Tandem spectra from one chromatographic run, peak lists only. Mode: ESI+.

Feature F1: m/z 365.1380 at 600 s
Ion m/z & Rel. Int. \\
60.046 & 101 \\
85.065 & 115 \\
100.112 & 124 \\
109.102 & 101 \\
123.042 & 328 \\
123.080 & 289 \\
137.059 & 140 \\
138.065 & 101 \\
147.118 & 96 \\
159.116 & 165 \\
165.092 & 100 \\
179.071 & 84 \\
179.103 & 84 \\
180.107 & 102 \\
181.082 & 141 \\
183.066 & 137 \\
191.070 & 126 \\
193.086 & 248 \\
196.069 & 86 \\
207.106 & 90 \\
221.078 & 97 \\
223.096 & 143 \\
235.128 & 86 \\
237.113 & 154 \\
249.147 & 98 \\
253.105 & 88 \\
284.295 & 90 \\
285.300 & 136 \\
307.153 & 230 \\
363.181 & 148 \\
363.213 & 188 \\
363.251 & 123 \\
365.138 & 999 \\

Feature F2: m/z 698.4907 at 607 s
Ion m/z & Rel. Int. \\
121.064 & 22 \\
123.043 & 105 \\
123.081 & 34 \\
137.060 & 43 \\
163.073 & 19 \\
173.154 & 39 \\
179.069 & 27 \\
179.109 & 27 \\
181.084 & 64 \\
193.084 & 49 \\
195.097 & 26 \\
197.078 & 34 \\
209.080 & 42 \\
211.093 & 41 \\
223.096 & 36 \\
237.112 & 23 \\
249.111 & 20 \\
251.125 & 25 \\
253.104 & 39 \\
253.142 & 20 \\
255.121 & 48 \\
267.121 & 28 \\
293.137 & 27 \\
311.147 & 30 \\
325.163 & 33 \\
329.160 & 23 \\
339.145 & 24 \\
341.156 & 21 \\
353.158 & 24 \\
367.173 & 25 \\
369.191 & 22 \\
383.199 & 24 \\
385.185 & 21 \\
387.196 & 29 \\
397.185 & 23 \\
698.488 & 999 \\

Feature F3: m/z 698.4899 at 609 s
Ion m/z & Rel. Int. \\
123.042 & 142 \\
123.082 & 63 \\
137.057 & 94 \\
163.074 & 40 \\
165.051 & 29 \\
173.154 & 60 \\
181.086 & 42 \\
183.065 & 27 \\
193.085 & 79 \\
195.099 & 43 \\
197.078 & 51 \\
209.080 & 70 \\
211.093 & 31 \\
221.115 & 43 \\
223.097 & 32 \\
237.109 & 53 \\
239.092 & 26 \\
239.129 & 31 \\
249.110 & 27 \\
251.126 & 60 \\
253.106 & 48 \\
255.122 & 39 \\
265.104 & 37 \\
267.122 & 32 \\
295.150 & 33 \\
307.152 & 26 \\
309.131 & 28 \\
323.149 & 29 \\
329.159 & 48 \\
353.158 & 26 \\
379.171 & 26 \\
381.187 & 35 \\
385.179 & 29 \\
397.184 & 30 \\
403.186 & 27 \\
698.489 & 999 \\

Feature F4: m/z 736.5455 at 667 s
Ion m/z & Rel. Int. \\
74.097 & 999 \\
123.042 & 444 \\
137.059 & 254 \\
179.066 & 92 \\
181.085 & 138 \\
193.083 & 176 \\
195.098 & 88 \\
197.078 & 123 \\
209.078 & 163 \\
211.096 & 71 \\
219.099 & 60 \\
221.116 & 106 \\
223.094 & 125 \\
237.113 & 82 \\
237.150 & 65 \\
251.123 & 77 \\
255.121 & 320 \\
265.107 & 86 \\
269.133 & 65 \\
279.153 & 80 \\
281.139 & 91 \\
293.137 & 65 \\
311.149 & 78 \\
323.149 & 60 \\
325.158 & 98 \\
329.155 & 119 \\
337.164 & 79 \\
339.150 & 60 \\
341.162 & 81 \\
381.181 & 70 \\
385.184 & 106 \\
387.200 & 74 \\
395.169 & 59 \\
415.197 & 64 \\
417.207 & 61 \\
421.224 & 60 \\

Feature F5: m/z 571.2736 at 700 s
Ion m/z & Rel. Int. \\
123.042 & 999 \\
137.056 & 346 \\
153.051 & 95 \\
163.072 & 220 \\
165.052 & 149 \\
177.087 & 163 \\
179.069 & 229 \\
179.105 & 134 \\
181.084 & 662 \\
193.084 & 202 \\
195.100 & 371 \\
197.078 & 376 \\
207.100 & 113 \\
209.077 & 304 \\
211.091 & 227 \\
221.114 & 134 \\
223.093 & 149 \\
225.070 & 95 \\
235.093 & 118 \\
235.131 & 123 \\
237.109 & 509 \\
239.090 & 147 \\
251.092 & 118 \\
251.125 & 193 \\
253.104 & 195 \\
255.120 & 183 \\
265.107 & 98 \\
267.121 & 297 \\
281.136 & 109 \\
293.138 & 146 \\
295.151 & 246 \\
311.145 & 106 \\
313.164 & 147 \\
325.163 & 142 \\
329.154 & 187 \\
569.302 & 133 \\

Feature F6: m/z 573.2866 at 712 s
Ion m/z & Rel. Int. \\
121.064 & 137 \\
123.042 & 999 \\
137.057 & 357 \\
138.063 & 114 \\
163.074 & 101 \\
165.053 & 146 \\
177.088 & 130 \\
179.068 & 130 \\
179.103 & 162 \\
181.084 & 660 \\
183.064 & 234 \\
195.100 & 390 \\
197.078 & 492 \\
207.099 & 115 \\
209.078 & 246 \\
211.094 & 176 \\
221.114 & 107 \\
223.093 & 196 \\
237.110 & 362 \\
239.122 & 187 \\
251.124 & 181 \\
253.105 & 140 \\
253.138 & 119 \\
255.120 & 303 \\
267.121 & 113 \\
269.132 & 101 \\
295.148 & 165 \\
311.146 & 342 \\
311.183 & 99 \\
325.161 & 110 \\
329.157 & 210 \\
441.211 & 130 \\
571.295 & 204 \\
571.401 & 95 \\
571.487 & 199 \\
573.289 & 99 \\

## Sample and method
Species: Homo sapiens
Acquired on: maXis
Study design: Preterm infants born to mothers with or without a history of asthma were followed in the NICU. Stool (FS) and breast milk feed (BMS) samples were profiled by untargeted LC-MS/MS to compare metabolomes between maternal asthma and control groups over the first weeks of life.
Material: infant stool
Clinical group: preterm infant
Method: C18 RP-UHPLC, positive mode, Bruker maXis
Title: CMI - IPH - The Association Between Milk Feedings in the Preterm Population
MassIVE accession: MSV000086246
